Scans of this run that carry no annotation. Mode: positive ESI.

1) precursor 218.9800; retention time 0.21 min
84.0808 <0.03>, 84.9598 <0.02>, 116.9881 <0.01>, 134.9986 <0.03>, 144.1015 <0.01>, 153.0096 <0.01>,
162.9935 <0.03>, 172.9780 <0.03>, 182.9624 <0.01>, 190.9883 <0.21>, 191.9897 <0.02>, 200.9727 <0.16>,
201.9739 <0.03>, 218.9836 <1.00>

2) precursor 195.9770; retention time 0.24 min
59.8900 <0.05>, 81.9632 <0.05>, 94.9296 <1.00>, 112.8953 <0.07>, 122.0266 <0.13>, 137.0683 <0.27>,
138.0523 <0.11>, 151.9507 <0.46>, 179.0904 <0.31>, 180.0748 <0.07>, 195.9769 <0.70>

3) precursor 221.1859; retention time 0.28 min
74.0279 <0.02>, 86.0964 <0.04>, 104.1068 <1.00>, 138.8387 <0.03>, 162.9557 <0.05>, 179.9901 <0.10>,
190.1080 <0.09>, 197.9521 <0.22>, 198.9835 <0.05>, 207.0281 <0.03>, 215.9627 <0.04>, 216.9931 <0.04>

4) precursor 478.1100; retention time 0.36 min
86.0965 <0.04>, 142.0860 <0.09>, 147.0222 <0.13>, 151.9835 <0.14>, 159.0575 <0.04>, 183.0416 <0.03>,
184.0962 <0.10>, 213.1223 <0.03>, 259.1112 <0.11>, 278.0625 <0.03>, 293.0979 <0.04>, 380.1302 <1.00>,
381.1338 <0.09>, 394.4507 <0.03>

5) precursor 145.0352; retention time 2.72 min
62.9294 <0.05>, 78.9972 <0.03>, 84.9597 <0.16>, 97.0076 <0.07>, 103.9554 <0.03>, 104.0085 <0.05>,
117.0697 <0.06>, 120.9647 <0.03>, 121.9660 <0.24>, 122.0191 <1.00>, 126.9554 <0.05>, 145.0350 <0.02>

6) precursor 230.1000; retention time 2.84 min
60.0815 <0.43>, 127.0324 <1.00>, 129.4538 <0.07>, 186.1051 <0.46>, 212.4202 <0.07>

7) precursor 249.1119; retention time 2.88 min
56.0519 <0.05>, 72.9317 <0.07>, 81.0702 <0.07>, 175.0753 <0.09>, 185.9280 <0.39>, 203.9386 <0.70>,
208.9436 <0.62>, 217.0849 <0.06>, 226.9542 <1.00>, 249.1111 <0.11>

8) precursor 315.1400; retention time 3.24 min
112.0211 <0.04>, 117.0706 <0.04>, 142.0316 <0.04>, 157.0538 <0.03>, 170.0270 <1.00>, 180.0845 <0.13>,
194.1176 <0.08>, 213.1417 <0.04>, 226.0896 <0.75>, 252.8967 <0.04>, 271.0852 <0.04>

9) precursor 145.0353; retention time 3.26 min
62.9295 <0.06>, 84.9598 <0.13>, 97.0076 <0.08>, 103.9555 <0.04>, 104.0083 <0.04>, 117.0701 <0.07>,
118.0652 <0.03>, 120.9649 <0.05>, 121.9661 <0.37>, 122.0192 <1.00>, 122.9645 <0.04>, 126.9554 <0.05>,
145.0347 <0.02>

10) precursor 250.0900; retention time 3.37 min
184.1955 <0.04>, 185.9278 <0.31>, 188.9394 <0.04>, 203.9382 <0.80>, 208.9433 <0.77>, 209.9456 <0.05>,
226.9543 <1.00>, 227.9539 <0.08>, 250.0877 <0.08>

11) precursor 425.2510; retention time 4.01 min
58.9099 <0.01>, 117.0696 <0.02>, 127.9992 <0.02>, 129.0546 <0.02>, 221.0831 <0.02>, 304.1001 <0.02>,
425.2502 <1.00>

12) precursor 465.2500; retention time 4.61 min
61.9141 <0.04>, 279.1175 <0.10>, 331.2169 <0.06>, 377.1566 <0.09>, 403.2459 <0.12>, 465.2448 <1.00>

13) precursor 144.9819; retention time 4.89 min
62.9295 <0.17>, 84.9599 <0.07>, 97.0076 <0.07>, 103.0542 <0.03>, 103.9554 <0.11>, 104.0086 <0.04>,
105.0698 <0.03>, 117.0697 <0.11>, 120.9649 <0.09>, 121.9661 <0.85>, 122.0192 <1.00>, 122.9644 <0.04>,
144.9822 <0.03>

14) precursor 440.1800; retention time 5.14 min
55.9348 <0.05>, 75.9967 <0.04>, 169.0462 <0.05>, 227.0392 <0.05>, 243.0314 <0.04>, 245.0471 <1.00>,
259.0630 <0.23>, 301.0729 <0.07>, 348.1396 <0.04>, 349.1462 <0.30>, 367.1570 <0.09>

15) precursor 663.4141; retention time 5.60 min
184.0736 <0.12>, 229.0743 <0.16>, 251.0959 <0.13>, 255.0894 <0.30>, 267.0903 <0.13>, 269.1059 <0.34>,
273.1019 <0.03>, 278.1739 <0.03>, 285.1007 <0.20>, 311.0538 <0.03>, 333.1719 <0.25>, 351.1837 <1.00>,
369.1941 <0.61>, 546.9894 <0.03>

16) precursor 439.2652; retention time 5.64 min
67.0545 <0.02>, 347.1316 <0.05>, 365.1407 <0.16>, 365.1837 <0.03>, 366.1427 <0.05>, 376.8792 <0.03>,
424.7220 <0.03>, 439.2656 <1.00>

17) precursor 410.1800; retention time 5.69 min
69.9248 <0.11>, 93.0695 <0.12>, 127.1630 <0.11>, 130.9997 <0.39>, 142.9999 <0.10>, 158.9947 <0.45>,
174.9895 <0.43>, 185.0107 <0.23>, 189.0054 <1.00>, 199.0269 <0.12>, 213.0421 <0.15>, 351.1478 <0.19>,
369.1569 <0.49>, 387.1645 <0.19>

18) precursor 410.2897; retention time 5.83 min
67.9735 <0.70>, 72.9371 <0.73>, 170.9947 <1.00>, 184.0727 <0.77>

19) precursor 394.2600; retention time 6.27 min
66.9714 <0.03>, 184.0721 <0.03>, 394.2643 <1.00>

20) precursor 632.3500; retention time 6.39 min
86.0964 <0.54>, 91.9090 <0.07>, 146.9815 <0.21>, 149.8753 <0.05>, 184.0735 <1.00>, 321.2588 <0.06>,
335.1864 <0.07>, 378.2792 <0.06>, 441.3670 <0.06>, 449.2841 <0.39>, 450.2902 <0.07>, 529.7429 <0.06>,
573.2818 <0.10>

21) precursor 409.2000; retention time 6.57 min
54.0722 <0.06>, 86.0964 <0.08>, 184.0738 <0.25>, 409.1974 <1.00>

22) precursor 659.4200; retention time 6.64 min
86.0964 <0.18>, 124.9995 <0.03>, 184.0731 <1.00>, 185.0770 <0.03>, 333.1730 <0.09>, 351.1831 <0.34>,
369.1933 <0.03>

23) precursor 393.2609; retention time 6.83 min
170.9954 <0.09>, 174.9909 <0.03>, 184.0736 <0.04>, 189.0061 <0.18>, 199.0261 <0.03>, 203.0220 <0.03>,
213.0425 <0.04>, 351.1624 <0.15>, 352.1669 <0.09>, 353.1613 <0.05>, 369.1718 <0.15>, 370.1764 <0.14>,
371.1723 <0.17>, 393.2610 <1.00>

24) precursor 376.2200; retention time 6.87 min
56.0510 <0.05>, 160.9835 <0.05>, 335.1895 <0.40>, 353.1998 <1.00>, 371.2106 <0.22>

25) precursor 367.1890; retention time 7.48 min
116.9718 <0.41>, 116.9843 <0.23>, 131.0001 <0.16>, 158.9954 <0.26>, 170.9952 <0.11>, 173.0111 <0.40>,
174.9896 <0.53>, 177.0060 <0.31>, 187.0260 <0.10>, 189.0051 <0.43>, 203.0208 <0.10>, 285.1357 <0.10>,
303.1456 <1.00>, 321.1587 <0.45>

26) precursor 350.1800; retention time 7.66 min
55.9349 <0.04>, 72.9373 <0.07>, 81.0701 <0.03>, 90.9477 <0.07>, 184.0730 <0.03>, 237.0577 <0.06>,
305.1212 <0.11>, 307.1346 <0.46>, 308.1425 <0.10>, 309.1508 <1.00>, 310.1532 <0.11>, 325.1460 <0.08>,
327.1613 <0.78>, 350.1783 <0.07>

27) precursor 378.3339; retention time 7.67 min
81.0695 <0.06>, 191.0662 <0.06>, 267.1761 <0.07>, 378.3338 <1.00>

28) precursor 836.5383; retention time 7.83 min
53.9253 <0.02>, 60.0811 <0.02>, 81.0700 <0.02>, 86.0965 <0.46>, 95.0856 <0.03>, 115.9442 <0.02>,
120.9912 <0.03>, 146.9815 <0.27>, 184.0732 <1.00>, 194.9707 <0.02>, 653.4749 <0.14>

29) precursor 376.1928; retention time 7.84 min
72.9375 <0.03>, 90.9477 <0.02>, 237.0569 <0.02>, 255.0666 <0.04>, 283.1134 <0.02>, 329.1193 <0.02>,
331.1344 <0.07>, 333.1502 <0.22>, 334.1675 <0.09>, 334.2415 <0.05>, 335.1663 <1.00>, 336.1693 <0.10>,
351.1611 <0.03>, 353.1765 <0.03>

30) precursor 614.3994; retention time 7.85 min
55.9348 <0.16>, 72.9373 <0.17>, 90.9476 <0.15>, 123.9443 <0.05>, 128.9631 <0.04>, 141.1675 <0.04>,
264.0804 <0.05>, 275.0727 <0.12>, 277.0883 <0.19>, 278.0956 <0.06>, 295.0964 <0.10>, 332.1437 <0.15>,
334.1583 <1.00>, 335.1631 <0.16>

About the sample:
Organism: Mus musculus
Instrument: Q Exactive
Study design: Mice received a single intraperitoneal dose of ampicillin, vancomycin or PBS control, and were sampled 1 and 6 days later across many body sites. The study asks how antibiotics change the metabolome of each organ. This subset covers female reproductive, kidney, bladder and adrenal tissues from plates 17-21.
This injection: extract: methanol-water (1:1); sex: female; material: kidney; method: C18 reverse phase, positive ESI, Q Exactive
Title: ABX 3D Mouse Plates 17-21
MassIVE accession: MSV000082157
